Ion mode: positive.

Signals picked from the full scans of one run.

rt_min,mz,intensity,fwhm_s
5.09,405.460,2.9e4,7
5.09,405.447,2.8e4,7
5.09,551.352,2.6e4,10
5.09,154.001,2.4e4,9
5.09,1080.890,2.4e4,7
5.09,405.201,2.4e4,7
5.09,269.948,2.3e4,7
5.09,304.636,2.2e4,14
5.09,657.266,2.2e4,7
5.09,579.270,2.1e4,7
5.09,309.986,1.9e4,7
5.09,1362.769,1.9e4,7
5.09,378.040,1.7e4,6
5.09,818.397,1.6e4,18
5.09,1081.223,1.6e4,10
5.09,611.267,1.5e4,12
5.09,154.997,1.4e4,7
5.09,310.995,1.4e4,9
5.09,305.143,1.4e4,7
5.09,203.096,1.3e4,12
5.09,154.999,1.2e4,9
5.09,308.997,1.1e4,20
5.09,1495.753,1.1e4,18
5.09,154.001,1.0e4,7
5.09,562.344,1.0e4,44
5.09,810.825,1.0e4,9
5.09,829.390,9.6e3,9
5.09,1220.564,9.5e3,10
5.09,378.028,9.3e3,15
5.09,378.025,9.3e3,14
5.09,811.942,9.2e3,18
5.09,1280.562,9.2e3,19
5.09,1118.769,9.0e3,12
5.09,405.438,8.4e3,9
5.20,311.992,2.2e4,18
5.20,203.096,9.5e3,11
5.20,818.898,8.9e3,31
5.22,376.039,5.0e4,7
5.29,265.954,5.8e4,16
5.29,312.998,3.0e4,34
5.29,835.412,9.7e3,23
5.38,304.642,5.6e4,11
5.38,236.184,4.8e4,16
5.38,154.001,2.0e4,6
5.38,313.992,1.4e4,12
5.41,267.949,1.5e4,20
5.41,154.999,1.3e4,12
5.41,1080.555,1.1e4,24
5.43,154.002,4.2e4,11
5.43,376.044,3.9e4,9
5.43,304.648,3.1e4,11
5.43,265.956,2.2e4,12
5.43,311.992,2.1e4,12
5.43,203.096,1.5e4,8
5.43,818.399,1.3e4,12
5.43,405.467,1.1e4,21
5.43,154.001,1.0e4,16
5.43,405.205,9.3e3,12
5.48,308.997,1.1e4,12
5.48,818.367,1.0e4,7
5.48,269.948,9.4e3,12
5.48,307.989,8.8e3,20
5.64,609.229,1.1e4,8
5.66,810.340,2.0e4,8
5.69,540.612,4.9e4,9
5.69,269.948,1.5e4,9
5.82,154.001,4.5e4,8
5.82,570.327,3.5e4,12
5.82,309.985,2.2e4,6
5.82,313.992,2.1e4,8
5.82,657.268,2.1e4,11
5.82,1361.216,1.8e4,17
5.82,154.002,1.7e4,8
5.82,608.267,1.4e4,12
5.82,1218.523,1.0e4,20
5.82,117.590,9.4e3,12
5.84,641.272,4.0e4,9
5.84,1119.729,4.0e4,9
5.84,304.646,3.4e4,9
5.84,304.636,3.3e4,9
5.84,834.411,3.1e4,11
5.84,379.039,2.7e4,9
5.84,405.207,2.0e4,6
5.84,153.999,1.6e4,11
5.84,829.392,1.3e4,12
5.84,550.853,1.0e4,15
5.84,405.218,9.5e3,9
5.84,154.999,9.0e3,9
5.87,309.991,5.3e4,9
5.87,1360.768,5.2e4,9
5.87,405.210,4.3e4,9
5.87,1114.556,4.1e4,8
5.87,380.032,4.0e4,6
5.87,405.461,3.5e4,9
5.87,551.353,3.1e4,8
5.87,405.196,2.9e4,8
5.87,235.176,2.8e4,31
5.87,405.447,2.5e4,8
5.87,304.634,2.5e4,9
5.87,405.201,2.4e4,8
5.87,579.271,2.2e4,8
5.87,309.986,2.1e4,5
5.87,405.452,2.1e4,10
5.87,608.275,1.6e4,9
5.87,203.096,1.3e4,8
5.87,1080.223,1.2e4,11
5.87,1495.751,1.1e4,8
5.87,154.998,1.1e4,9
5.87,153.998,1.1e4,9
5.87,405.436,1.0e4,8
5.87,812.404,9.5e3,17
5.87,154.997,9.4e3,9
5.99,236.184,2.7e4,15
6.05,311.001,1.9e4,13
6.08,265.954,1.5e4,23
6.14,1101.772,1.8e4,8
6.17,223.528,1.6e4,17
6.21,623.196,3.6e4,9
6.21,520.181,3.2e4,7
6.21,258.110,2.9e4,9
6.21,385.145,2.6e4,7
6.21,385.170,2.0e4,7
6.21,519.161,1.7e4,13
6.23,204.087,5.1e4,12
6.23,380.032,4.5e4,11
6.23,147.076,3.8e4,17
6.23,377.041,2.5e4,9
6.23,223.531,1.4e4,15
6.26,556.167,4.8e4,8
6.26,727.226,3.4e4,5
6.26,222.097,2.6e4,6
6.26,223.526,1.0e4,14
6.26,177.060,1.0e4,10
6.29,441.100,1.7e4,34
6.29,304.083,1.6e4,6
6.31,1189.434,4.5e4,8
6.31,249.206,1.8e4,24
6.31,385.091,1.5e4,6
6.34,377.041,2.8e4,12
6.34,174.076,2.0e4,6
6.37,381.070,3.3e4,22
6.37,476.160,2.2e4,25
6.37,494.138,2.1e4,14
6.39,276.114,5.7e4,7
6.39,446.186,4.9e4,11
6.39,836.270,3.1e4,23
6.39,432.171,2.8e4,17
6.39,494.147,2.5e4,17
6.39,723.162,1.9e4,15
6.43,364.269,3.4e4,10
6.43,702.252,3.2e4,13
6.43,1495.754,2.7e4,21
6.43,157.095,1.6e4,9
6.43,489.177,1.4e4,18
6.46,684.255,4.6e4,7
6.46,1386.498,4.5e4,10
6.46,490.161,4.1e4,10
6.46,702.235,4.1e4,13
6.46,543.131,3.8e4,11
6.46,652.229,3.8e4,7
6.46,864.319,2.2e4,17
6.46,490.184,2.1e4,9
6.46,157.098,9.1e3,9
6.49,490.170,5.0e4,9
6.49,832.293,4.5e4,8
6.49,489.186,1.4e4,20
6.49,523.187,1.2e4,12
6.49,462.182,1.1e4,18
6.51,1065.311,4.7e4,13
6.51,702.282,1.9e4,17
6.51,685.227,1.6e4,15
6.56,846.309,5.4e4,6
6.56,264.066,5.1e4,14
6.56,377.041,3.8e4,13
6.56,1188.421,3.4e4,8
6.56,236.184,2.6e4,24
6.56,783.217,2.1e4,11
6.56,490.196,1.9e4,13
6.56,365.105,1.9e4,30
6.59,965.331,2.2e4,10
6.59,381.084,2.1e4,27
6.59,360.157,1.9e4,13
6.62,644.143,3.2e4,7
6.62,302.027,1.6e4,9
6.65,379.038,3.6e4,24
6.65,222.097,3.3e4,13
6.65,249.206,3.1e4,19
6.65,475.177,2.9e4,27
6.67,242.087,4.5e4,7
6.67,1139.651,3.8e4,24
6.67,266.232,2.8e4,16
6.67,383.077,1.2e4,11
6.70,263.016,6.0e4,15
6.70,625.275,1.6e4,15
6.70,981.972,1.2e4,18
6.73,380.023,1.1e4,15
6.73,641.270,1.1e4,15
6.73,810.437,1.0e4,11
6.73,189.016,9.5e3,15
6.78,1140.654,2.7e4,18
6.78,540.612,2.5e4,9
6.78,147.076,2.3e4,13
6.78,263.015,1.9e4,16
6.78,1123.675,1.3e4,9
6.78,811.918,1.1e4,13
6.78,204.087,1.1e4,9
6.80,377.041,5.0e4,26
6.80,1094.361,2.7e4,8
6.80,810.397,1.8e4,26
6.80,469.353,1.4e4,11
6.80,800.266,1.3e4,7
6.80,263.011,1.2e4,13
6.83,266.232,3.9e4,20
6.83,610.260,1.5e4,9
6.83,609.302,1.3e4,20
6.83,610.274,1.0e4,13
6.83,610.211,9.9e3,9
6.86,379.038,3.8e4,25
6.86,810.373,2.1e4,16
6.95,340.124,1.8e4,8
7.00,223.528,5.0e4,12
7.00,477.114,4.4e4,6
7.00,381.035,2.0e4,65
7.03,236.184,2.9e4,17
7.11,235.179,5.7e4,152
7.11,266.232,3.5e4,9
7.11,235.176,3.0e4,78
7.11,810.436,1.4e4,70
7.11,188.019,1.2e4,30
7.11,377.032,1.1e4,39
7.17,379.029,9.6e3,19
7.22,266.232,4.4e4,14
7.22,610.273,1.5e4,52
7.25,360.149,3.8e4,17
7.25,391.284,1.2e4,64
7.28,1139.649,2.3e4,44
7.28,378.043,1.2e4,256
7.31,382.029,1.4e4,27
7.31,224.185,1.3e4,16
7.34,236.184,3.5e4,30
7.34,325.112,1.6e4,22
7.34,380.036,8.7e3,31
7.38,473.071,1.6e4,56
7.41,249.206,2.0e4,12
7.41,304.634,1.7e4,27
7.41,1147.753,1.2e4,33
7.41,381.079,9.2e3,15
7.46,294.263,1.3e4,11
7.46,242.087,1.2e4,39
7.52,379.038,4.4e4,129
7.52,235.183,2.1e4,13
7.52,308.091,1.8e4,8
7.52,198.185,9.1e3,8
7.55,266.232,4.7e4,23
7.55,818.411,1.7e4,43
7.55,188.019,1.4e4,41
7.59,360.150,4.0e4,39
7.59,470.356,9.0e3,20
7.59,198.097,8.6e3,23
7.62,308.091,1.5e4,23
7.62,224.185,1.3e4,24
7.62,360.141,9.0e3,19
7.65,249.206,2.5e4,52
7.65,325.113,1.2e4,9
7.65,405.197,8.4e3,18
7.70,469.353,1.6e4,36
7.70,1124.680,1.4e4,31
7.70,294.263,1.0e4,97
7.73,377.041,5.7e4,302
7.73,612.207,2.2e4,70
7.73,810.938,1.1e4,48
7.73,410.038,1.1e4,8
7.73,189.017,1.1e4,30
7.73,188.020,9.4e3,10
7.76,236.184,3.3e4,152
7.76,811.376,1.4e4,83
7.79,308.000,9.2e3,27
7.86,150.058,9.8e3,19
7.89,441.065,1.4e4,15
7.89,1495.756,1.0e4,15
7.94,266.232,4.0e4,82
7.94,198.097,9.0e3,23
7.97,551.853,1.0e4,25
7.97,811.902,8.5e3,24
8.04,1120.727,2.6e4,149
8.04,469.353,1.4e4,15
8.04,641.269,1.4e4,51
8.04,379.029,8.6e3,35
8.07,610.210,1.4e4,63
8.07,541.280,9.1e3,70
8.07,198.097,9.1e3,15
8.15,188.016,1.2e4,95
8.19,441.066,2.8e4,20
8.25,1495.758,1.0e4,61
8.28,441.066,3.0e4,20
8.28,381.035,2.0e4,12
8.28,382.029,1.4e4,95
8.28,424.040,1.3e4,28
8.28,310.112,1.3e4,11
8.28,366.284,9.3e3,15
8.28,344.083,8.6e3,18
8.31,409.018,3.4e4,13
8.31,198.185,1.0e4,20
8.35,308.000,1.1e4,36
8.43,402.087,2.5e4,12
8.43,380.038,8.6e3,40
8.46,159.113,2.7e4,28
8.49,310.113,1.9e4,28
8.49,601.045,8.6e3,28
8.52,437.972,3.3e4,16
8.52,223.532,9.2e3,18
8.55,810.899,3.1e4,202
8.55,249.206,2.1e4,80
8.55,230.990,1.4e4,34
8.55,329.006,9.4e3,16
8.55,366.285,9.4e3,22
8.58,906.428,1.5e4,74
8.58,324.206,9.3e3,12
8.62,198.185,1.0e4,10
8.65,409.019,5.3e4,21
8.65,437.972,3.0e4,41
8.69,159.113,1.9e4,20
8.72,438.980,2.4e4,53
8.72,381.035,1.9e4,25
8.75,906.929,1.6e4,61
8.75,610.295,9.1e3,18
8.75,198.185,8.9e3,13
8.78,402.087,3.8e4,28
8.82,188.019,1.1e4,127
8.82,224.186,1.0e4,16
8.90,210.058,1.6e4,41
8.90,308.000,9.4e3,41
8.96,409.019,5.1e4,25
8.96,381.035,1.8e4,11
8.96,329.006,1.0e4,18
8.96,324.207,9.1e3,29
8.99,224.185,1.1e4,14
9.02,308.091,2.2e4,27
9.14,281.008,8.9e3,20
9.17,210.061,3.8e4,10
9.17,381.035,1.7e4,15
9.20,224.185,1.1e4,23
9.23,377.068,9.0e3,27
9.30,541.281,9.6e3,40
9.35,391.284,1.3e4,60
9.35,382.029,1.1e4,15
9.38,1146.753,1.3e4,70
9.38,324.206,1.0e4,8
9.42,210.061,4.0e4,22
9.42,266.232,3.8e4,53
9.48,610.274,1.4e4,56
9.48,811.903,1.2e4,22
9.52,382.029,1.2e4,28
9.52,391.283,1.1e4,15
9.57,294.264,1.1e4,42
9.60,551.853,1.4e4,34
9.63,324.207,1.0e4,13
9.67,612.208,1.7e4,64
9.67,188.016,1.1e4,72
9.67,207.159,8.6e3,17
9.70,171.076,8.6e3,22
9.78,391.284,1.2e4,15
9.82,469.353,3.2e4,42
9.82,324.206,1.1e4,20
9.82,1118.643,9.5e3,152
9.85,249.206,2.0e4,44
9.85,1147.756,9.3e3,37
10.00,171.076,1.9e4,14
10.00,607.264,8.8e3,27
10.03,377.065,2.4e4,8
10.03,235.183,1.7e4,8
10.03,381.035,1.7e4,21
10.03,382.029,1.2e4,16
10.05,259.092,2.0e4,7
10.05,224.185,1.2e4,33
10.05,324.207,1.0e4,27
10.08,171.076,2.7e4,17
10.12,437.972,3.4e4,7
10.12,236.184,2.6e4,17
10.12,1495.751,1.1e4,68
10.12,195.087,8.8e3,16
10.12,189.018,8.6e3,65
10.15,322.077,4.0e4,10
10.15,234.060,2.0e4,6
10.15,381.035,1.6e4,12
10.15,568.023,9.3e3,17
10.18,210.058,3.3e4,17
10.18,601.046,2.5e4,16
10.18,409.015,2.3e4,17
10.18,409.008,1.7e4,16
10.18,402.077,1.2e4,12
10.18,188.016,1.1e4,121
10.22,438.980,5.4e4,14
10.22,379.038,3.7e4,91
10.22,599.057,2.0e4,12
10.22,230.990,1.7e4,10
10.22,906.428,1.5e4,24
10.22,198.185,1.1e4,28
10.25,210.060,4.1e4,16
10.25,786.141,1.2e4,10
